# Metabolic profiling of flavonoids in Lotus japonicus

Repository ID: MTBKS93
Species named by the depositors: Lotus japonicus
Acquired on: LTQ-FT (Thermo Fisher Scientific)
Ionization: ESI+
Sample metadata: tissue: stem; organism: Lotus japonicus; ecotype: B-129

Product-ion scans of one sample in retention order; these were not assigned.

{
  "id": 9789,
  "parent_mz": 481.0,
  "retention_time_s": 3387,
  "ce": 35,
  "mz_array": [440.0,438.0,439.2,457.6,441.0,456.7,455.7,458.6],
  "intensity_array": [1.00,0.16,0.16,0.15,0.15,0.04,0.02,0.02]
}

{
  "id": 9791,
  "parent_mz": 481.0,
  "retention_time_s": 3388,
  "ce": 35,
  "mz_array": [440.0,441.0,439.1,457.6,456.8,458.5],
  "intensity_array": [1.00,0.17,0.12,0.11,0.06,0.03]
}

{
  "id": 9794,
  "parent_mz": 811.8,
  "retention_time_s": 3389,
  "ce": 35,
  "mz_array": [737.1,736.4,680.1,788.1,801.8,722.7,666.2,681.1,438.0,793.6,728.2,789.1,723.6,667.1,792.8,456.3,308.3,802.6,738.5,794.6,555.3,439.3],
  "intensity_array": [1.00,0.96,0.67,0.27,0.20,0.15,0.15,0.14,0.13,0.09,0.08,0.07,0.04,0.04,0.04,0.03,0.03,0.03,0.03,0.03,0.03,0.03]
}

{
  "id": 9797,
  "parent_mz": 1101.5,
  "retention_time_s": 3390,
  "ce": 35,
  "mz_array": [665.3,666.4,1043.4,647.2,892.4,1083.5,486.2,607.3,1084.5,1044.4,485.3,648.2,746.4,339.3,514.3,504.2,859.3,619.4,1015.6,367.1,893.3,875.3],
  "intensity_array": [1.00,0.36,0.29,0.23,0.23,0.17,0.12,0.11,0.11,0.10,0.10,0.09,0.08,0.06,0.06,0.06,0.04,0.04,0.04,0.04,0.03,0.03]
}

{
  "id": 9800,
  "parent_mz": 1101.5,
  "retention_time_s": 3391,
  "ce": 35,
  "mz_array": [665.3,1043.4,1083.5,647.3,892.3,485.3,607.3,666.3,486.3,1084.6,339.3,891.3,632.3,745.3,504.3,648.3,834.4,859.4,1044.5,988.4,536.3,970.4],
  "intensity_array": [1.00,0.33,0.24,0.21,0.13,0.12,0.10,0.09,0.09,0.07,0.05,0.04,0.04,0.04,0.04,0.04,0.04,0.03,0.03,0.03,0.03,0.03]
}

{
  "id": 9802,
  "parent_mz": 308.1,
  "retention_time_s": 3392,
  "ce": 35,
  "mz_array": [244.0,280.1,265.9,202.0,245.1,282.0,175.1,281.0,209.1,246.1,266.9,208.1,268.0,203.1,204.1,180.1,216.1,238.1,177.1,223.0,210.0,247.1],
  "intensity_array": [1.00,0.86,0.60,0.43,0.26,0.20,0.11,0.10,0.10,0.09,0.08,0.07,0.06,0.05,0.04,0.04,0.04,0.03,0.03,0.03,0.02,0.02]
}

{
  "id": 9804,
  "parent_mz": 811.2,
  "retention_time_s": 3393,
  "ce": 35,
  "mz_array": [736.5,680.1,737.3,722.6,787.9,666.0,680.9,793.2,437.9,801.8,308.1,666.8,728.1,723.5,555.4,738.3,802.6,626.5,793.9,439.4,682.0,344.0],
  "intensity_array": [1.00,0.49,0.23,0.22,0.15,0.10,0.09,0.08,0.08,0.07,0.04,0.04,0.03,0.03,0.03,0.03,0.02,0.02,0.02,0.02,0.02,0.02]
}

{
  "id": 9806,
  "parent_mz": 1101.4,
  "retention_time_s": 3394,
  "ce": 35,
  "mz_array": [665.3,1043.4,666.3,647.4,1083.6,1084.6,485.3,892.7,1044.4,892.0,486.2,859.3,841.5,536.2,834.2,890.8,989.5,988.9,971.4,842.5,632.4,504.1],
  "intensity_array": [1.00,0.49,0.30,0.28,0.23,0.20,0.18,0.13,0.12,0.12,0.10,0.07,0.07,0.07,0.06,0.05,0.05,0.05,0.04,0.04,0.04,0.04]
}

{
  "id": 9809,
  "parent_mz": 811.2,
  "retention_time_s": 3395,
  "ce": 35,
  "mz_array": [736.3,737.0,680.5,679.8,788.1,666.1,722.6,793.2,801.9,438.1,738.0,681.5,723.6,538.2,308.2,456.4,439.4,794.1,789.6,788.9,609.3,729.0],
  "intensity_array": [1.00,0.90,0.44,0.35,0.21,0.17,0.15,0.14,0.13,0.11,0.08,0.07,0.05,0.05,0.05,0.05,0.05,0.04,0.03,0.03,0.03,0.03]
}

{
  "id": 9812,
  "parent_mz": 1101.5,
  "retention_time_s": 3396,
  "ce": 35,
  "mz_array": [665.3,1043.4,666.3,647.2,1083.5,485.3,892.3,486.2,607.3,1084.6,1044.4,339.2,648.3,891.3,834.4,632.4,745.1,504.3,608.3,859.5,514.5,833.4],
  "intensity_array": [1.00,0.35,0.26,0.22,0.20,0.16,0.15,0.12,0.11,0.09,0.08,0.07,0.06,0.06,0.04,0.04,0.04,0.04,0.03,0.03,0.03,0.03]
}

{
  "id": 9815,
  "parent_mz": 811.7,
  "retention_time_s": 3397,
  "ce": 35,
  "mz_array": [736.6,680.1,737.5,787.7,681.0,723.0,801.7,788.4,794.0,793.0,789.3,802.5,738.4,682.5,438.1,308.2,439.1,728.2,602.1,666.0,555.3,728.9],
  "intensity_array": [1.00,0.27,0.15,0.11,0.09,0.08,0.07,0.06,0.06,0.05,0.04,0.04,0.04,0.03,0.03,0.03,0.03,0.03,0.03,0.02,0.02,0.02]
}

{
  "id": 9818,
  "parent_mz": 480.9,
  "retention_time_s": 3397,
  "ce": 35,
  "mz_array": [440.0,438.0,457.5,441.1,439.0,455.8,456.6],
  "intensity_array": [1.00,0.38,0.16,0.15,0.12,0.05,0.02]
}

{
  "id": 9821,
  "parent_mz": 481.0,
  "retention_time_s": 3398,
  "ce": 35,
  "mz_array": [440.1,438.2,439.4,457.4,455.6,441.0],
  "intensity_array": [1.00,0.75,0.23,0.18,0.10,0.08]
}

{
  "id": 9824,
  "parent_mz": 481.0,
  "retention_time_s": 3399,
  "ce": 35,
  "mz_array": [440.0,439.2,441.0,457.7,456.8,438.1],
  "intensity_array": [1.00,0.19,0.18,0.17,0.04,0.03]
}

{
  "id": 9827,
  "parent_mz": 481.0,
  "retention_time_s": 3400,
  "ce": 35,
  "mz_array": [439.9,439.3,457.6,441.0,456.7,438.1,458.8,456.0],
  "intensity_array": [1.00,0.24,0.20,0.20,0.04,0.03,0.02,0.02]
}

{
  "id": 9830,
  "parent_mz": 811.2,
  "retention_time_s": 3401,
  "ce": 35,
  "mz_array": [736.6,680.1,737.5,788.6,681.1,787.9,723.1,666.5,801.8,793.2,438.0,665.8,722.3,456.2,794.1,308.2,727.7],
  "intensity_array": [1.00,0.43,0.21,0.13,0.13,0.10,0.08,0.07,0.07,0.07,0.06,0.05,0.05,0.03,0.03,0.03,0.02]
}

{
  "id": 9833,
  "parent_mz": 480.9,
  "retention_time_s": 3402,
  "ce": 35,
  "mz_array": [440.0,438.0,439.2,441.0,457.5,455.6,456.6],
  "intensity_array": [1.00,0.24,0.18,0.17,0.14,0.04,0.03]
}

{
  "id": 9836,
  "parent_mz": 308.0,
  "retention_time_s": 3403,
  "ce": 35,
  "mz_array": [280.0,244.0,266.0,202.0,245.1,281.0,209.1,267.0,175.0,246.1,208.2,282.0,223.0,202.9,216.2,180.1,238.2,268.0,177.1,203.9,189.8],
  "intensity_array": [1.00,0.95,0.62,0.38,0.19,0.13,0.12,0.11,0.09,0.09,0.09,0.08,0.04,0.03,0.03,0.03,0.03,0.03,0.02,0.02,0.02]
}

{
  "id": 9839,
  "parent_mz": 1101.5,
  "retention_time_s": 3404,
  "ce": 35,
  "mz_array": [665.3,1043.3,666.4,1083.5,647.3,485.3,1084.5,892.4,1044.4,607.2,486.2,859.3,893.3,891.4,504.1,514.3,339.2,648.4,745.5,391.4,875.4,834.2],
  "intensity_array": [1.00,0.36,0.30,0.25,0.23,0.12,0.11,0.11,0.11,0.08,0.07,0.06,0.06,0.05,0.05,0.04,0.04,0.04,0.03,0.03,0.03,0.03]
}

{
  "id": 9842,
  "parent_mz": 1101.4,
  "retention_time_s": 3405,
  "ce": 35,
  "mz_array": [665.3,1043.4,1083.5,647.3,485.3,892.4,607.3,486.3,666.3,1084.7,891.5,339.2,632.4,504.2,859.3,745.3,834.4,648.3,536.4,514.2,988.5,598.4],
  "intensity_array": [1.00,0.36,0.22,0.20,0.13,0.12,0.09,0.09,0.07,0.07,0.06,0.05,0.04,0.04,0.04,0.04,0.04,0.03,0.03,0.02,0.02,0.02]
}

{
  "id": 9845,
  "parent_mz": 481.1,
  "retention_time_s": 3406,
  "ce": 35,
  "mz_array": [440.0,457.6,441.0,438.9,456.6],
  "intensity_array": [1.00,0.15,0.14,0.12,0.04]
}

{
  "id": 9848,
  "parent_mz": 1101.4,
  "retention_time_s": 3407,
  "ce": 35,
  "mz_array": [665.3,1043.4,1083.5,647.4,892.4,485.4,607.3,486.3,666.4,891.6,1084.6,834.5,339.2,745.3,504.3,859.3,648.4,632.4,536.3,514.4,970.4,988.6],
  "intensity_array": [1.00,0.34,0.24,0.19,0.12,0.11,0.09,0.09,0.09,0.06,0.06,0.04,0.04,0.04,0.04,0.04,0.04,0.03,0.03,0.03,0.03,0.03]
}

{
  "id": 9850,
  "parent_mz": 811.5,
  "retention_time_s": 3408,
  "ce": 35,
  "mz_array": [736.4,737.1,680.8,679.9,788.6,801.8,666.2,722.5,438.1,787.8,793.1,793.8,723.2,789.8,308.2,802.5,667.4,611.6,555.7,456.2,626.4,727.9],
  "intensity_array": [1.00,0.97,0.43,0.39,0.21,0.18,0.15,0.15,0.13,0.10,0.08,0.07,0.05,0.05,0.04,0.04,0.03,0.03,0.03,0.03,0.03,0.02]
}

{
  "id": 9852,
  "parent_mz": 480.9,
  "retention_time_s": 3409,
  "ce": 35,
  "mz_array": [440.0,441.0,457.6,439.1,438.0,456.8],
  "intensity_array": [1.00,0.15,0.14,0.12,0.11,0.03]
}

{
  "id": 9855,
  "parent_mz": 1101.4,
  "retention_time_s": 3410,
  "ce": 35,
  "mz_array": [665.3,1043.4,1083.6,647.3,892.4,485.3,666.3,607.3,486.2,1084.7,891.5,648.3,339.3,632.3,745.3,834.5,504.3,859.4,1044.5,536.3,988.5,598.5],
  "intensity_array": [1.00,0.36,0.24,0.21,0.14,0.12,0.12,0.09,0.07,0.07,0.06,0.05,0.05,0.05,0.04,0.04,0.04,0.03,0.03,0.03,0.03,0.02]
}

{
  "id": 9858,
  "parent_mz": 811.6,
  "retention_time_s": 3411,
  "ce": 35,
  "mz_array": [736.6,680.1,737.4,788.1,438.1,681.0,788.9,802.2,665.8,793.4,801.4,738.3,794.1,456.0,723.1,722.3,794.9,681.9,538.3,626.3,666.7,728.6],
  "intensity_array": [1.00,0.56,0.30,0.21,0.12,0.10,0.08,0.08,0.06,0.06,0.05,0.05,0.04,0.04,0.04,0.03,0.02,0.02,0.02,0.02,0.02,0.02]
}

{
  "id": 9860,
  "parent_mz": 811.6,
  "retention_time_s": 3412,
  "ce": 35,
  "mz_array": [736.6,680.1,737.5,802.1,788.1,793.6,666.1,681.2,723.2,438.0,789.0,722.3,801.3,667.1,728.4,727.5,308.0,794.5,792.5,456.1,538.3],
  "intensity_array": [1.00,0.35,0.23,0.16,0.13,0.10,0.10,0.07,0.07,0.06,0.05,0.04,0.03,0.03,0.03,0.03,0.03,0.03,0.02,0.02,0.02]
}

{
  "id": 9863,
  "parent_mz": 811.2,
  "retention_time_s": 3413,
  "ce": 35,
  "mz_array": [736.4,737.0,680.1,788.0,666.0,793.6,438.0,722.4,738.0,789.0,681.2,723.0,802.0,666.9,727.6,794.6,456.2,728.3,714.5,439.3,723.6,344.1],
  "intensity_array": [1.00,0.83,0.52,0.31,0.17,0.15,0.14,0.12,0.12,0.12,0.10,0.10,0.08,0.07,0.05,0.04,0.04,0.04,0.03,0.03,0.03,0.03]
}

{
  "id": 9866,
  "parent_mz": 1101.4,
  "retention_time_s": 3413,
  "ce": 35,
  "mz_array": [665.3,1043.3,1083.5,666.3,647.3,892.3,485.3,1044.4,1084.5,486.2,607.3,648.2,339.3,891.3,536.1,504.2,834.3,632.3,745.3,893.2,859.2,514.4],
  "intensity_array": [1.00,0.41,0.30,0.26,0.17,0.15,0.14,0.11,0.09,0.07,0.07,0.06,0.06,0.05,0.04,0.04,0.04,0.04,0.04,0.03,0.02,0.02]
}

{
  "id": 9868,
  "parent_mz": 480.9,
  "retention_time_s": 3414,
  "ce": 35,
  "mz_array": [440.1,438.1,457.4,439.1,455.6,440.9],
  "intensity_array": [1.00,0.62,0.17,0.12,0.08,0.06]
}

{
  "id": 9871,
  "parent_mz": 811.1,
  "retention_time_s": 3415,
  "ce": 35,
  "mz_array": [736.6,680.1,737.6,788.6,666.1,722.6,681.0,787.8,793.2,438.0,802.1,794.1,727.7,723.5,728.5,308.1,456.2,801.4],
  "intensity_array": [1.00,0.44,0.23,0.12,0.11,0.10,0.09,0.09,0.07,0.05,0.04,0.04,0.03,0.03,0.03,0.03,0.03,0.02]
}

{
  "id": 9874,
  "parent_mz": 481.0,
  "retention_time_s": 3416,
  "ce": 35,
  "mz_array": [440.0,441.0,439.2,457.6,456.7],
  "intensity_array": [1.00,0.18,0.17,0.16,0.03]
}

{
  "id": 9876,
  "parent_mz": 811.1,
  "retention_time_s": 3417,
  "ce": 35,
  "mz_array": [736.6,680.4,679.8,737.5,722.5,801.7,788.5,787.8,438.0,666.1,793.2,681.1,723.4,727.6,794.0,456.2,667.0,728.6,538.4,439.4],
  "intensity_array": [1.00,0.30,0.24,0.21,0.12,0.12,0.10,0.08,0.08,0.07,0.07,0.07,0.04,0.04,0.04,0.03,0.03,0.02,0.02,0.02]
}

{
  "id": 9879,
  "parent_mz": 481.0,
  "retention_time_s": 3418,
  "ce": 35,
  "mz_array": [440.0,440.9,457.6,439.0,456.8,458.8,437.9],
  "intensity_array": [1.00,0.15,0.15,0.13,0.04,0.03,0.02]
}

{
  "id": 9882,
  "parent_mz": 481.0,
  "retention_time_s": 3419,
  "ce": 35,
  "mz_array": [440.0,438.0,441.1,439.0,457.6,456.9,455.7,458.5],
  "intensity_array": [1.00,0.28,0.14,0.12,0.11,0.06,0.05,0.02]
}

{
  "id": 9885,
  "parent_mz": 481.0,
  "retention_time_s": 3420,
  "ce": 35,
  "mz_array": [440.0,439.3,457.4,438.0,441.0,455.6],
  "intensity_array": [1.00,0.24,0.20,0.18,0.17,0.04]
}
